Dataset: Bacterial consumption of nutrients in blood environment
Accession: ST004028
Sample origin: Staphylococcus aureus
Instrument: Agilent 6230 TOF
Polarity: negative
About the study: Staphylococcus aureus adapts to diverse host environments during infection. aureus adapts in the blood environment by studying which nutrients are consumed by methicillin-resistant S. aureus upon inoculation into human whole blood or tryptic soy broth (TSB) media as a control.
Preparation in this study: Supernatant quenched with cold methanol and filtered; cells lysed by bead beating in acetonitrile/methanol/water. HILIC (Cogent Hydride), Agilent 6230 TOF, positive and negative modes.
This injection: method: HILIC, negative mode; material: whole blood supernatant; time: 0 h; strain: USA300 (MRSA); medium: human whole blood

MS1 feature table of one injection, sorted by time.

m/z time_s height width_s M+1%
484.997 377 1.1e4 28 -
1016.238 377 7.4e3 14 -
213.047 378 1.4e4 33 -
608.317 378 1.2e4 13 -
281.035 378 1.2e4 28 -
744.292 378 9.0e3 15 -
960.909 378 8.3e3 32 -
812.279 378 8.3e3 15 43
842.887 378 7.5e3 33 -
880.270 378 7.2e3 16 36
212.965 378 7.2e3 20 -
948.254 378 6.8e3 16 51
515.388 378 6.6e3 78 -
1152.216 378 6.3e3 16 -
349.023 379 9.0e3 29 -
944.860 379 6.9e3 5 -
910.872 379 6.4e3 32 -
540.329 380 1.5e4 13 35
824.933 381 1.2e4 33 -
552.985 381 1.2e4 32 -
145.058 381 1.2e4 30 -
198.012 381 1.0e4 26 -
774.900 382 7.1e3 33 -
1021.653 383 9.5e3 14 -
688.959 384 1.7e4 31 -
218.949 384 1.6e4 9 -
620.972 384 1.4e4 31 -
892.921 384 1.1e4 31 -
617.878 385 7.3e3 37 -
740.490 386 1.0e4 14 -
198.014 386 7.9e3 57 -
944.847 386 7.7e3 11 -
713.472 387 3.5e4 16 43
701.483 387 1.3e4 312 -
808.875 387 9.2e3 16 -
876.864 387 8.7e3 22 41
719.859 387 7.3e3 88 46
793.863 388 1.6e4 82 -
753.855 388 7.5e3 87 -
133.923 388 7.1e3 26 -
1148.812 388 6.5e3 35 -
1065.919 389 2.3e4 93 37
939.627 390 1.4e4 101 -
745.867 390 7.0e3 81 -
889.830 391 7.9e3 88 -
685.868 392 7.5e3 89 50
170.943 392 7.0e3 79 -
978.858 392 6.4e3 32 -
317.950 393 1.1e4 108 -
915.835 393 6.6e3 78 -
182.983 394 6.9e3 36 -
847.848 394 6.6e3 82 -
1161.788 395 7.8e3 85 -
923.821 395 7.4e3 87 -
711.874 395 6.1e3 82 -
861.351 396 8.8e3 42 -
991.808 396 7.8e3 86 -
787.847 396 7.8e3 86 -
855.834 396 7.4e3 87 -
374.905 396 6.9e3 105 -
940.631 397 9.9e3 103 -
510.880 397 9.5e3 96 -
1174.780 398 1.1e4 41 61
306.917 398 8.5e3 60 -
651.872 399 7.4e3 89 -
1072.796 400 9.7e3 28 -
957.817 400 8.0e3 28 -
1195.772 400 6.4e3 35 -
1127.785 400 6.4e3 31 -
1038.005 401 8.6e3 14 -
136.987 401 7.5e3 18 -
1093.792 401 6.9e3 36 -
821.842 402 7.4e3 91 -
766.856 403 1.9e4 97 -
1038.804 403 1.3e4 45 44
1106.792 403 1.1e4 33 -
698.868 404 1.9e4 45 -
970.817 404 1.3e4 39 38
902.830 405 1.6e4 40 -
1140.784 405 9.4e3 26 37
868.832 406 1.5e4 22 -
1004.809 406 1.1e4 24 -
1114.772 406 7.3e3 34 -
1067.791 406 6.5e3 15 64
774.855 406 6.4e3 6 -
834.844 407 1.7e4 94 32
800.845 408 1.5e4 28 28
732.856 408 1.5e4 34 -
630.882 409 1.9e4 63 -
1080.784 409 1.4e4 34 38
218.940 409 1.2e4 19 -
936.819 409 1.2e4 23 35
910.812 409 1.1e4 38 38
596.879 409 8.3e3 41 -
1190.755 409 8.1e3 47 53
761.840 409 6.8e3 36 -
1012.795 411 1.6e4 38 40
664.868 412 1.4e4 37 -
1148.772 412 1.3e4 28 -
774.835 412 1.1e4 50 -
